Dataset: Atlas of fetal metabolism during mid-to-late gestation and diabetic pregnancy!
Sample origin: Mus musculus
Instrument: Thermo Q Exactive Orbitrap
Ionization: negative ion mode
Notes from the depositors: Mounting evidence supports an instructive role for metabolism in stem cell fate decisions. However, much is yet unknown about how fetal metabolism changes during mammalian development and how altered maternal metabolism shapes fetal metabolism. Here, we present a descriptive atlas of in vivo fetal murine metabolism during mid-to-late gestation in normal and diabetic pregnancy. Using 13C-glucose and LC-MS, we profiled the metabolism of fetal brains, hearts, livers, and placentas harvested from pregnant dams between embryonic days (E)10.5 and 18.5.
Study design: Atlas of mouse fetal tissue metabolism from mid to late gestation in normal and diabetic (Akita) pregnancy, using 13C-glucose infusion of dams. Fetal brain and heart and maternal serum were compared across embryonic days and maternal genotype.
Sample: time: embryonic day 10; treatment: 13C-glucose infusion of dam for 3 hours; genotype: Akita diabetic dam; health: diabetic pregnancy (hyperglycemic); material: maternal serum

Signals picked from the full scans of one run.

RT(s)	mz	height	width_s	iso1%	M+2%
287	134.971	1.7e4	22	-	-
290	373.090	2.0e5	26	22	13
290	300.119	7.2e4	22	-	-
290	444.196	3.9e4	32	-	-
290	130.095	3.1e4	25	-	-
290	130.075	2.9e4	16	-	-
290	332.077	2.3e4	19	-	-
290	251.031	2.3e4	13	-	-
290	236.051	2.2e4	16	-	-
290	339.121	1.7e4	16	-	-
290	185.117	1.6e4	26	-	-
290	122.031	1.5e4	22	-	-
290	212.058	1.4e4	12	-	-
294	250.067	2.1e5	22	12	-
294	273.075	9.9e4	29	-	-
294	233.020	6.0e4	19	-	-
294	313.105	4.9e4	32	-	-
294	188.035	4.3e4	19	-	-
294	179.066	3.6e4	19	-	-
294	244.030	3.1e4	19	-	-
294	182.979	3.1e4	22	-	-
294	283.132	2.6e4	22	-	-
294	100.051	2.3e4	26	-	-
294	134.081	2.0e4	22	-	-
294	190.081	1.7e4	16	-	-
294	257.923	1.6e4	16	-	-
294	339.926	1.4e4	19	-	-
297	173.055	1.3e5	64	-	-
297	183.029	9.1e4	70	-	-
297	316.115	8.7e4	41	-	-
297	153.029	4.4e4	25	-	-
297	241.107	4.3e4	35	-	-
297	190.053	4.2e4	29	-	-
297	100.039	2.9e4	35	-	-
297	379.111	2.4e4	19	-	-
297	428.178	2.1e4	16	-	-
297	306.112	2.0e4	13	-	-
297	300.105	1.6e4	13	-	-
297	189.086	1.6e4	13	-	-
300	341.118	3.4e5	22	20	10
300	235.952	3.2e5	29	-	-
300	144.029	2.1e5	22	10	-
300	201.112	1.5e5	41	12	-
300	300.092	1.4e5	29	19	-
300	406.196	8.7e4	19	22	-
300	126.018	8.6e4	25	-	-
300	322.007	6.6e4	22	-	-
300	269.040	4.7e4	19	-	-
300	347.138	4.2e4	19	-	-
300	236.952	3.5e4	26	-	-
300	148.090	2.8e4	16	-	-
300	148.023	2.7e4	19	-	-
300	127.050	2.7e4	32	-	-
300	148.062	2.6e4	25	-	-
300	260.113	2.3e4	32	-	-
300	237.949	2.2e4	22	-	-
300	148.036	2.1e4	13	-	-
300	344.128	2.1e4	16	-	-
300	175.023	1.9e4	25	-	-
300	386.147	1.5e4	13	-	-
303	320.160	3.3e5	19	18	-
303	206.045	1.3e5	31	-	-
303	182.936	1.2e5	98	-	-
303	288.059	9.3e4	16	-	-
303	158.081	8.9e4	31	-	-
303	317.099	8.1e4	25	-	-
303	203.048	7.5e4	25	-	-
303	281.133	6.4e4	28	-	-
303	267.072	5.8e4	28	-	-
303	203.066	5.5e4	22	-	-
303	225.075	3.4e4	25	-	-
303	266.062	2.9e4	13	-	-
303	313.930	2.8e4	16	-	-
303	392.124	2.6e4	16	-	-
303	182.011	2.4e4	16	-	-
303	209.040	2.3e4	16	-	-
303	436.150	2.2e4	16	-	-
303	137.023	2.1e4	56	-	-
303	424.018	1.7e4	22	-	-
303	231.022	1.5e4	13	-	-
303	132.028	1.4e4	16	-	-
306	189.039	4.2e5	16	10	-
306	225.063	3.9e5	19	12	-
306	414.169	2.9e5	19	21	-
306	429.152	2.2e5	13	22	-
306	407.171	1.7e5	16	21	-
306	284.143	1.4e5	25	-	-
306	524.249	8.6e4	16	-	-
306	377.046	8.5e4	16	-	-
306	116.049	7.0e4	25	-	-
306	265.056	6.1e4	19	-	-
306	216.098	5.8e4	19	-	-
306	134.026	5.7e4	16	-	-
306	283.077	5.4e4	13	-	-
306	241.037	5.4e4	22	-	-
306	230.102	3.8e4	28	-	-
306	445.127	2.9e4	13	-	-
306	176.001	2.8e4	22	-	-
306	428.129	2.7e4	13	-	-
306	329.123	1.7e4	19	-	-
306	332.025	1.7e4	16	-	-
309	298.955	1.9e5	15	-	-
309	254.014	1.7e5	13	-	-
309	404.121	1.3e5	15	-	-
309	221.065	1.0e5	25	-	-
309	130.049	8.3e4	31	-	-
309	203.114	7.8e4	22	-	-
309	308.134	6.5e4	22	-	-
309	203.091	6.4e4	25	-	-
309	284.014	6.3e4	9	-	-
309	145.060	6.0e4	25	-	-
309	80.972	5.6e4	12	-	-
309	203.003	4.8e4	25	-	-
309	204.079	4.6e4	22	-	-
309	142.990	4.2e4	19	-	-
309	203.089	3.8e4	28	-	-
309	142.065	3.7e4	22	-	-
309	125.989	3.6e4	22	-	-
309	436.093	3.5e4	13	-	-
309	124.953	3.3e4	19	-	-
309	222.069	2.8e4	25	-	-
309	132.101	2.0e4	19	-	-
309	259.039	1.4e4	13	-	-
313	126.903	4.9e5	22	-	-
313	478.167	4.3e5	16	26	9
313	425.108	2.4e5	16	18	-
313	365.134	2.0e5	28	28	11
313	437.141	1.1e5	16	20	-
313	387.116	9.4e4	12	-	-
313	199.096	9.3e4	50	-	-
313	406.089	8.8e4	16	-	-
313	510.139	8.0e4	12	-	-
313	344.074	6.2e4	19	-	-
313	136.039	5.0e4	31	-	-
313	484.187	4.6e4	12	-	-
313	336.078	4.3e4	25	-	-
313	459.173	3.9e4	25	-	-
313	346.080	3.5e4	19	-	-
313	491.131	3.3e4	16	-	-
313	636.194	3.3e4	16	-	-
313	516.159	2.9e4	13	-	-
313	376.932	2.4e4	12	-	-
313	137.026	2.4e4	220	-	-
313	441.082	2.2e4	12	-	-
313	180.032	2.1e4	19	-	-
313	203.055	1.7e4	44	-	-
313	114.018	1.7e4	28	-	-
313	141.018	1.3e4	31	-	-
316	389.084	1.3e5	19	-	-
316	347.017	1.0e5	25	24	-
316	565.178	1.0e5	16	35	-
316	115.002	8.0e4	69	-	-
316	102.018	6.1e4	38	-	-
316	157.060	5.2e4	31	-	-
316	137.034	5.0e4	28	-	-
316	124.975	4.8e4	16	-	-
316	121.049	4.1e4	22	-	-
316	437.167	3.7e4	34	-	-
316	447.090	3.6e4	16	-	-
316	346.089	3.6e4	13	-	-
316	124.985	3.5e4	22	-	-
316	184.951	3.0e4	72	-	-
316	337.080	2.8e4	22	-	-
316	421.110	2.5e4	19	-	-
316	127.038	2.2e4	117	-	-
316	166.031	2.1e4	22	-	-
316	514.096	2.1e4	37	-	-
316	428.052	1.8e4	22	-	-
316	141.090	1.7e4	111	-	-
316	154.049	1.7e4	19	-	-
316	180.065	1.6e4	47	-	-
319	199.007	3.9e5	31	6	-
319	410.124	3.6e5	40	16	-
319	259.129	2.1e5	31	13	-
319	632.170	1.6e5	111	-	-
319	398.999	9.2e4	22	-	-
319	302.014	9.2e4	34	-	-
319	249.006	7.4e4	25	-	-
319	403.012	5.5e4	18	-	-
319	547.061	5.1e4	18	-	-
319	425.077	5.1e4	25	-	-
319	297.013	4.5e4	34	-	-
319	79.955	4.1e4	111	-	-
319	371.154	3.0e4	19	-	-
319	508.177	2.9e4	13	-	-
319	277.014	2.8e4	31	-	-
319	167.033	2.3e4	22	-	-
319	152.070	2.1e4	133	-	-
319	255.017	1.6e4	22	-	-
322	75.007	4.4e5	34	-	-
322	303.010	4.0e5	34	-	-
322	389.047	2.8e5	25	12	-
322	477.058	2.3e5	22	12	-
322	80.973	1.6e5	28	-	-
322	406.070	1.3e5	22	-	-
322	187.060	1.1e5	31	-	-
322	643.089	9.4e4	25	-	-
322	398.872	9.0e4	19	-	-
322	293.113	8.4e4	31	23	-
322	607.111	8.0e4	19	-	-
322	437.037	7.4e4	28	-	-
322	629.093	7.1e4	25	-	-
322	298.962	7.0e4	15	-	-
322	399.296	6.6e4	25	-	-
322	78.957	6.4e4	28	-	-
322	632.148	6.1e4	31	-	-
322	459.047	6.0e4	15	-	-
322	502.058	5.1e4	22	-	-
322	99.771	4.1e4	19	-	-
322	315.001	3.9e4	18	-	-
322	124.974	3.3e4	28	-	-
322	569.162	3.2e4	82	-	-
322	184.893	3.2e4	118	-	-
322	155.045	2.5e4	43	-	-
322	603.013	2.4e4	28	-	-
322	79.965	1.7e4	19	-	-
325	199.067	4.4e5	31	5	-
325	621.107	4.1e5	22	18	6
325	242.077	2.8e5	25	9	-
325	317.017	1.8e5	25	-	-
325	503.054	1.7e5	25	22	-
325	199.024	1.7e5	34	-	-
325	225.033	1.5e5	31	-	-
325	399.108	1.2e5	22	-	-
325	199.051	8.5e4	34	-	-
325	599.125	5.9e4	19	-	-
325	821.149	5.8e4	19	-	-
325	244.963	5.5e4	288	-	-
325	390.078	5.5e4	37	-	-
325	203.029	5.2e4	22	-	-
325	422.142	4.5e4	37	-	-
325	843.131	4.5e4	19	-	-
325	832.195	4.4e4	19	-	-
325	511.040	4.2e4	25	-	-
325	581.031	4.0e4	28	-	-
325	239.016	3.6e4	34	-	-
325	96.007	3.0e4	264	-	-
325	829.135	3.0e4	12	-	-
325	224.081	2.9e4	267	-	-
325	373.053	2.8e4	25	-	-
325	510.044	2.8e4	19	-	-
325	810.212	2.5e4	12	-	-
325	200.002	2.5e4	44	-	-
325	89.041	2.5e4	98	-	-
325	628.096	2.2e4	15	-	-
325	606.114	2.2e4	12	-	-
325	210.079	2.1e4	225	-	-
325	323.020	2.1e4	19	-	-
325	143.011	1.5e4	25	-	-
328	199.004	4.2e5	28	-	-
328	199.029	3.8e5	28	-	-
328	199.064	3.1e5	16	7	-
328	610.168	1.5e5	25	21	-
328	399.052	1.4e5	25	-	-
328	146.081	1.3e5	31	-	-
328	199.016	1.2e5	28	-	-
328	199.074	1.1e5	16	-	-
328	199.021	8.8e4	34	-	-
328	633.173	6.7e4	105	28	-
328	197.080	6.2e4	37	-	-
328	399.059	5.9e4	22	-	-
328	199.059	5.6e4	28	-	-
328	99.007	5.4e4	16	-	-
328	236.992	5.3e4	34	-	-
328	637.080	4.2e4	19	-	-
328	224.037	3.8e4	28	-	-
328	254.994	3.8e4	31	-	-
328	182.945	3.0e4	47	-	-
328	94.991	2.7e4	72	-	-
328	421.051	2.6e4	22	-	-
328	363.105	2.5e4	19	-	-
328	397.083	2.1e4	19	-	-
328	854.175	1.9e4	22	-	-
328	659.062	1.9e4	19	-	-
328	233.102	1.7e4	85	-	-
331	221.018	4.9e5	37	7	-
331	199.108	2.3e5	25	-	-
331	383.045	1.9e5	15	16	-
331	163.060	1.8e5	31	-	-
331	198.959	1.7e5	18	-	-
331	199.054	1.4e5	25	-	-
331	265.008	1.0e5	34	-	-
331	194.029	6.3e4	34	-	-
331	429.048	5.2e4	34	-	-
331	191.047	5.0e4	28	-	-
331	184.988	4.1e4	75	-	-
331	182.979	3.2e4	22	-	-
331	191.026	3.1e4	31	-	-
331	213.048	2.9e4	22	-	-
331	398.052	2.7e4	12	-	-
331	129.034	2.6e4	22	-	-
331	184.930	2.4e4	31	-	-
331	94.970	2.3e4	22	-	-
331	164.954	2.0e4	121	-	-
331	153.090	1.7e4	44	-	-
331	172.997	1.6e4	22	-	-
331	193.106	1.5e4	73	-	-
331	144.109	1.4e4	79	-	-
334	199.112	2.6e5	31	-	-
334	420.126	1.3e5	40	20	-
334	183.030	8.4e4	40	-	-
334	443.045	8.1e4	31	-	-
334	116.056	7.5e4	25	-	-
334	388.080	7.2e4	28	-	-
334	373.100	6.9e4	22	-	-
334	116.103	6.7e4	12	-	-
334	197.038	5.5e4	28	-	-
334	369.059	5.4e4	18	-	-
334	116.074	3.6e4	19	-	-
334	116.077	3.0e4	25	-	-
334	510.957	2.6e4	25	-	-
334	286.990	2.4e4	28	-	-
334	155.106	2.3e4	72	-	-
334	267.050	1.9e4	15	-	-
334	129.999	1.6e4	117	-	-
334	172.096	1.4e4	28	-	-
334	240.142	1.4e4	54	-	-
334	213.184	1.3e4	47	-	-
337	171.065	3.3e5	31	7	-
337	380.987	1.5e5	43	-	-
337	199.070	1.4e5	18	-	-
337	182.897	9.5e4	79	-	-
337	353.039	8.1e4	15	-	-
337	433.121	6.7e4	22	-	-
337	379.099	5.5e4	22	-	-
337	261.011	5.5e4	37	-	-
337	189.075	5.4e4	57	-	-
337	190.989	5.3e4	31	-	-
337	276.108	4.6e4	25	-	-
337	190.948	4.4e4	25	-	-
337	379.991	4.0e4	43	-	-
337	381.080	3.5e4	16	-	-
337	191.027	3.4e4	22	-	-
337	465.087	3.1e4	19	-	-
337	102.037	3.1e4	273	-	-
337	117.067	3.0e4	19	-	-
337	451.091	2.9e4	12	-	-
337	476.151	2.8e4	15	-	-
337	94.954	2.6e4	127	-	-
337	324.992	2.5e4	31	-	-
337	191.045	2.3e4	28	-	-
337	496.124	2.2e4	15	-	-
337	134.034	1.9e4	28	-	-
337	261.148	1.7e4	130	-	-
340	294.992	4.1e5	28	9	-
340	128.070	2.1e5	28	-	-
340	173.055	1.9e5	31	9	-
340	450.978	1.2e5	28	19	-
340	351.070	1.0e5	19	-	-
340	293.996	9.8e4	28	-	-
340	116.083	9.0e4	12	-	-
340	182.954	8.9e4	160	-	-
340	187.096	8.5e4	31	-	-
340	371.973	5.5e4	25	-	-
340	296.080	5.0e4	25	-	-
340	435.087	4.8e4	19	-	-
340	375.021	4.0e4	19	-	-
340	326.982	2.5e4	28	-	-
340	417.151	2.4e4	19	-	-
340	330.129	2.3e4	19	-	-
340	458.964	2.2e4	34	-	-
340	305.000	2.1e4	12	-	-
340	165.075	1.9e4	22	-	-
340	402.969	1.8e4	15	-	-
340	229.070	1.7e4	92	-	-
340	110.023	1.7e4	61	-	-
340	168.057	1.7e4	51	-	-
340	122.031	1.6e4	70	-	-
340	116.927	1.5e4	82	-	-
340	450.946	1.5e4	12	-	-
343	372.969	2.2e5	25	11	-
343	122.974	6.3e4	66	-	-
343	254.014	5.8e4	38	-	-
343	215.055	5.4e4	41	-	-
343	397.063	5.3e4	15	-	-
343	182.929	4.3e4	43	-	-
343	174.976	4.2e4	22	-	-
343	265.043	3.8e4	25	-	-
343	364.984	3.4e4	22	-	-
343	293.062	2.9e4	41	-	-
343	181.035	2.9e4	19	-	-
343	166.076	2.4e4	124	-	-
343	143.045	1.9e4	22	-	-
343	306.057	1.8e4	12	-	-
343	194.904	1.8e4	26	-	-
347	151.024	2.9e5	25	-	-
347	480.138	9.8e4	22	-	-
347	239.565	7.4e4	25	-	-
347	326.960	5.9e4	25	-	-
347	233.077	3.8e4	25	-	-
347	364.082	3.2e4	22	-	-
347	188.938	2.8e4	51	-	-
347	390.980	2.7e4	31	-	-
347	377.140	2.2e4	58	-	-
347	283.077	2.1e4	42	-	-
347	197.011	2.1e4	28	-	-
347	194.067	2.0e4	19	-	-
347	166.956	1.9e4	54	-	-
347	213.000	1.7e4	15	-	-
347	227.091	1.7e4	58	-	-
